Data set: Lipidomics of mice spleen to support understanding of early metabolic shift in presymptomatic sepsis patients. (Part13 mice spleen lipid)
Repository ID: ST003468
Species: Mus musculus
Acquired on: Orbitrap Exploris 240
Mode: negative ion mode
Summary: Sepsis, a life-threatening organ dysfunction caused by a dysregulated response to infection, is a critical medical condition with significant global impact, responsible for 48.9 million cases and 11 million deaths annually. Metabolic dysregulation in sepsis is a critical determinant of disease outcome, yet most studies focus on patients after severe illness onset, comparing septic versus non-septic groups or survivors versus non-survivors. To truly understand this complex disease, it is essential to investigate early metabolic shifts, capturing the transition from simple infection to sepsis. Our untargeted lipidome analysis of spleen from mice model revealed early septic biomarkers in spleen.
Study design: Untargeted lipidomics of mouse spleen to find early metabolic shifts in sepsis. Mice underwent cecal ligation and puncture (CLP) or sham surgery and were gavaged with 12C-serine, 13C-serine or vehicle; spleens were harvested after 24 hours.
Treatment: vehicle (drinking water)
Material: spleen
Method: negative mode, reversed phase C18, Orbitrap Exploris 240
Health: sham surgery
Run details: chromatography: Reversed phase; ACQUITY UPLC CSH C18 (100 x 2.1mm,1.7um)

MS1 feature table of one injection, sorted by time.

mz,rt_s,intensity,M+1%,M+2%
1174.151,632,3.9e5,-,-
886.479,632,2.9e5,50,-
203.082,632,2.8e5,-,-
744.545,632,2.0e5,-,-
1071.216,632,2.0e5,-,-
803.196,632,1.7e5,73,-
829.534,632,1.7e5,-,-
1153.128,632,1.7e5,-,-
1113.148,633,3.6e5,-,-
1122.178,633,3.1e5,73,-
918.486,633,2.1e5,-,-
810.526,633,1.9e5,-,-
1132.121,633,1.8e5,-,-
1069.144,633,1.6e5,-,-
1183.126,633,1.5e5,-,-
231.932,633,1.4e5,-,-
1045.174,633,1.3e5,-,-
1155.131,633,1.3e5,69,-
864.506,634,4.1e5,63,-
1137.246,634,4.0e5,-,-
1147.197,634,3.6e5,52,-
1112.148,634,2.3e5,-,-
970.501,634,2.2e5,80,-
1151.125,634,2.0e5,-,-
1079.171,634,1.8e5,-,-
904.519,634,1.5e5,-,-
854.590,634,1.5e5,-,-
1087.250,634,1.3e5,-,-
1111.105,634,5.5e5,-,-
1025.169,634,4.5e5,-,-
1032.469,634,3.4e5,-,-
1143.084,634,3.1e5,107,-
1140.229,634,2.6e5,-,-
1177.151,634,2.3e5,-,-
1141.085,634,2.1e5,-,-
1070.145,634,1.7e5,-,-
750.543,634,1.5e5,-,-
1082.170,634,1.4e5,-,-
1158.148,634,1.3e5,98,-
1163.201,634,1.3e5,-,-
